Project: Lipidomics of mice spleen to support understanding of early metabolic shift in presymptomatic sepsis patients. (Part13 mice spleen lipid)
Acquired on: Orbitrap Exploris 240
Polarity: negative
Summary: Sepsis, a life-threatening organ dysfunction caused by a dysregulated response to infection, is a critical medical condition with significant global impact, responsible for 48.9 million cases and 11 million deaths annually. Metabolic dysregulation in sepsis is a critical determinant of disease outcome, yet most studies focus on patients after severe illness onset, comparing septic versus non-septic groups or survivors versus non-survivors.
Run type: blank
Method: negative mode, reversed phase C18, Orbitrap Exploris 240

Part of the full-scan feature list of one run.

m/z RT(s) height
886.480 929 2.5e4
785.702 930 4.0e4
526.854 930 2.8e4
804.465 930 2.6e4
595.855 930 2.6e4
714.843 931 2.7e4
426.848 931 2.6e4
758.680 931 3.3e4
695.793 931 3.0e4
919.707 931 2.8e4
305.900 931 2.5e4
735.844 931 2.4e4
630.810 932 2.7e4
500.850 932 2.5e4
325.906 932 2.4e4
218.934 932 2.4e4
724.682 932 4.0e4
692.788 932 2.9e4
773.807 933 3.0e4
836.698 934 2.7e4
290.873 934 2.4e4
547.856 935 2.3e4
559.818 935 2.3e4
525.143 936 2.7e4
521.854 936 2.6e4
457.879 937 2.3e4
627.806 938 3.4e4
219.863 938 3.1e4
836.695 938 2.7e4
605.887 939 3.1e4
699.806 939 2.9e4
273.827 939 2.6e4
312.875 939 2.3e4
702.809 940 3.3e4
233.915 940 2.4e4
317.892 940 2.8e4
724.801 940 2.4e4
666.060 941 2.5e4
296.951 942 2.3e4
381.858 942 2.7e4
738.698 943 2.7e4
782.723 944 3.8e4
515.114 945 4.0e4
225.025 945 2.3e4
812.732 946 3.1e4
240.059 946 2.7e4
313.054 946 2.3e4
216.937 946 4.2e4
734.829 946 3.6e4
479.869 946 2.4e4
297.908 947 2.7e4
317.965 947 2.5e4
663.843 947 2.5e4
894.512 948 3.0e4
873.611 948 3.1e4
227.493 948 2.3e4
354.912 949 3.6e4
735.844 949 3.1e4
400.783 950 2.5e4
547.857 950 2.5e4
714.844 950 2.3e4
498.848 950 3.0e4
619.224 950 2.5e4
673.875 950 2.5e4
495.847 951 2.6e4
453.867 951 2.3e4
574.848 952 2.6e4
410.812 952 4.4e4
752.713 952 4.1e4
803.196 952 3.5e4
296.951 952 2.6e4
236.929 952 2.5e4
266.968 954 3.3e4
769.705 954 3.2e4
729.826 954 2.4e4
865.729 954 2.9e4
786.710 955 3.1e4
864.728 955 2.8e4
655.159 955 2.6e4
753.715 955 2.5e4
462.117 956 2.6e4
425.865 956 2.6e4
479.869 956 2.4e4
416.846 956 2.7e4
391.886 956 2.6e4
494.835 957 2.6e4
360.857 957 2.4e4
854.829 957 2.3e4
657.827 958 2.8e4
813.731 958 2.6e4
920.711 958 3.0e4
884.482 958 2.8e4
366.874 958 2.8e4
231.871 958 2.6e4
699.808 958 2.3e4
563.834 959 2.7e4
562.823 959 3.1e4
410.162 959 2.4e4
484.834 960 2.9e4
789.784 960 2.6e4
874.613 961 2.5e4
609.558 961 2.3e4
773.808 961 3.1e4
692.789 962 2.9e4
443.865 962 2.8e4
525.144 962 2.5e4
725.813 962 2.3e4
803.830 963 2.7e4
485.885 963 2.6e4
792.789 964 2.3e4
458.129 965 2.3e4
704.811 965 2.3e4
766.730 965 2.7e4
827.751 965 2.7e4
731.829 965 2.3e4
506.132 966 2.9e4
264.934 967 2.8e4
262.893 967 2.6e4
353.200 967 2.3e4
455.862 969 3.1e4
611.831 969 2.4e4
698.797 969 2.3e4
591.837 970 2.6e4
773.807 971 2.8e4
202.940 971 2.6e4
529.146 971 2.4e4
453.867 972 2.8e4
780.745 973 3.5e4
240.059 973 3.2e4
744.139 973 2.4e4
824.769 973 3.5e4
825.773 973 3.2e4
493.852 973 2.7e4
311.944 974 4.1e4
630.809 974 2.7e4
797.735 974 2.3e4
705.821 975 3.3e4
781.750 975 2.7e4
593.854 975 2.6e4
552.822 975 2.4e4
315.041 976 3.1e4
766.784 976 2.4e4
355.158 977 3.2e4
272.959 977 2.4e4
618.786 977 2.3e4
804.196 977 2.6e4
259.816 977 2.6e4
391.897 978 3.2e4
525.144 978 2.6e4
385.879 979 3.8e4
792.789 979 3.1e4
589.841 979 2.9e4
491.830 979 2.8e4
679.818 979 2.7e4
322.872 979 3.2e4
642.836 979 2.6e4
259.897 980 2.3e4
640.839 981 5.7e4
987.694 981 2.8e4
574.849 981 2.5e4
683.830 981 2.3e4
634.822 981 3.3e4
236.929 981 3.1e4
500.141 981 2.4e4
402.884 982 3.2e4
782.832 982 3.1e4
702.809 982 2.9e4
565.281 982 2.4e4
730.818 982 2.4e4
630.810 982 2.3e4
835.616 982 2.3e4
879.663 983 2.9e4
609.557 983 2.8e4
655.159 983 2.7e4
841.795 983 2.4e4
838.786 983 2.6e4
353.200 983 2.5e4
828.760 983 2.4e4
581.526 983 2.4e4
356.910 983 2.3e4
734.829 984 3.7e4
204.980 984 2.4e4
584.206 984 2.4e4
288.858 984 2.4e4
698.798 984 2.4e4
363.942 985 2.5e4
689.846 985 2.4e4
701.809 985 2.6e4
297.908 986 2.4e4
283.856 987 2.5e4
252.916 988 2.7e4
399.927 988 2.3e4
556.874 989 2.4e4
517.112 991 2.7e4
808.777 992 3.4e4
358.860 993 3.1e4
315.965 994 2.9e4
290.874 994 2.7e4
656.814 994 3.5e4
562.823 994 2.8e4
524.867 994 2.7e4
463.896 996 5.3e4
657.828 996 3.1e4
438.874 996 3.0e4
725.815 996 2.8e4
666.060 996 2.5e4
773.809 996 2.5e4
208.936 996 2.6e4
591.837 997 3.0e4
352.912 998 5.5e4
458.866 998 2.6e4
431.857 1000 2.5e4
725.813 1000 2.5e4
921.710 1002 2.4e4
524.867 1004 2.7e4
224.028 1004 2.7e4
360.857 1004 2.3e4
284.925 1004 4.1e4
946.653 1004 2.7e4
773.810 1004 2.5e4
387.875 1005 2.6e4
525.144 1006 2.3e4
988.699 1007 2.9e4
447.921 1007 2.6e4
642.836 1007 2.4e4
655.159 1008 3.0e4
608.193 1008 2.7e4
634.822 1008 2.4e4
789.785 1008 2.4e4
854.830 1008 3.3e4
945.650 1009 3.4e4
786.842 1010 4.2e4
659.825 1010 3.4e4
740.846 1010 2.9e4
475.887 1010 2.3e4
776.814 1010 3.5e4
228.964 1010 2.9e4
462.116 1010 2.8e4
446.103 1010 2.7e4
552.821 1010 2.7e4
326.904 1010 2.3e4
628.873 1011 3.2e4
227.931 1011 2.4e4
273.918 1012 4.8e4
574.849 1012 3.1e4
735.844 1012 3.0e4
589.842 1012 2.9e4
388.891 1012 2.4e4
620.810 1012 2.4e4
566.903 1012 3.7e4
588.826 1012 3.6e4
667.857 1012 3.2e4
363.942 1012 3.1e4
479.869 1012 2.9e4
702.877 1012 2.8e4
580.866 1012 2.8e4
288.858 1012 2.6e4
242.176 1012 2.4e4
327.180 1012 2.4e4
239.067 1012 2.4e4
683.831 1012 2.4e4
699.808 1012 2.3e4
231.871 1012 2.3e4
708.826 1013 5.0e4
459.327 1013 3.4e4
724.803 1013 3.3e4
717.784 1013 2.6e4
385.938 1013 2.5e4
701.809 1013 2.5e4
705.821 1013 2.4e4
805.623 1013 2.4e4
584.815 1013 2.3e4
779.824 1013 2.3e4
581.526 1014 4.2e4
344.135 1014 4.0e4
247.983 1014 3.4e4
802.816 1014 3.2e4
272.959 1014 3.1e4
264.934 1014 3.0e4
227.496 1014 2.8e4
466.161 1014 2.7e4
731.176 1014 2.4e4
286.922 1014 2.3e4
844.802 1014 2.3e4
666.841 1014 4.3e4
302.899 1014 3.7e4
219.862 1014 3.1e4
627.805 1014 3.0e4
364.939 1014 2.8e4
803.196 1014 2.7e4
563.834 1014 2.5e4
286.861 1014 2.4e4
366.905 1014 2.3e4
322.893 1014 2.3e4
204.940 1015 3.9e4
854.830 1015 2.4e4
798.806 1015 2.4e4
819.803 1015 2.3e4
418.071 1015 3.9e4
250.982 1015 3.8e4
521.854 1015 3.2e4
494.835 1015 2.5e4
257.919 1015 2.3e4
730.179 1016 3.3e4
679.819 1016 2.9e4
595.121 1017 2.5e4
404.882 1017 2.4e4
355.158 1017 2.4e4
234.912 1018 3.4e4
227.492 1019 2.4e4
446.103 1019 2.7e4
399.927 1019 2.3e4
727.812 1020 2.8e4
241.056 1020 2.4e4
315.965 1021 2.6e4
489.214 1021 2.8e4
841.797 1021 2.8e4
608.193 1021 2.6e4
702.810 1021 2.3e4
447.920 1022 2.6e4
262.892 1023 2.4e4
349.944 1024 4.9e4
642.835 1024 2.5e4
356.911 1024 2.4e4
562.823 1025 3.3e4
634.890 1025 2.7e4
988.700 1025 3.0e4
779.825 1025 2.9e4
744.140 1025 2.6e4
506.861 1027 2.9e4
987.695 1027 4.4e4
552.822 1027 3.6e4
523.850 1028 3.3e4
337.205 1028 2.3e4
524.867 1030 2.8e4
554.213 1030 2.3e4
320.875 1031 3.1e4
574.848 1031 2.7e4
364.939 1032 3.2e4
387.875 1032 2.5e4
844.801 1033 2.8e4
634.823 1033 2.3e4
705.821 1033 3.6e4
506.132 1033 2.7e4
735.845 1034 3.1e4
721.801 1034 2.5e4
341.108 1034 2.3e4
388.891 1035 2.5e4
359.973 1035 2.9e4
495.848 1035 2.9e4
517.842 1035 2.8e4
513.169 1036 3.5e4
529.869 1036 2.3e4
604.196 1036 2.3e4
692.790 1037 3.3e4
400.783 1037 2.9e4
854.830 1037 2.8e4
596.165 1037 2.4e4
227.967 1038 2.7e4
204.980 1038 2.4e4
789.789 1039 2.6e4
286.861 1039 2.3e4
507.121 1040 2.7e4
282.941 1040 2.5e4
554.214 1040 2.4e4
780.825 1040 2.4e4
383.143 1041 2.4e4
416.846 1042 3.4e4
427.860 1042 3.1e4
792.860 1043 2.6e4
462.116 1043 2.3e4
420.899 1043 3.0e4
240.059 1043 2.4e4
341.109 1043 2.4e4
447.920 1044 2.8e4
484.834 1044 2.4e4
430.860 1044 2.4e4
546.182 1044 3.0e4
360.857 1044 2.5e4
221.903 1044 2.5e4
656.813 1045 3.2e4
720.790 1045 2.7e4
543.846 1045 2.7e4
847.813 1045 2.5e4
517.112 1045 2.3e4
724.802 1045 2.3e4
779.825 1046 2.3e4
284.899 1046 3.6e4
734.829 1046 3.1e4
293.885 1046 2.5e4
594.167 1046 2.3e4
638.824 1047 2.4e4
701.809 1048 3.3e4
399.927 1048 2.4e4
574.849 1048 2.8e4
689.847 1048 2.7e4
566.834 1048 2.4e4
241.056 1050 2.6e4
313.164 1050 2.4e4
379.932 1050 3.6e4
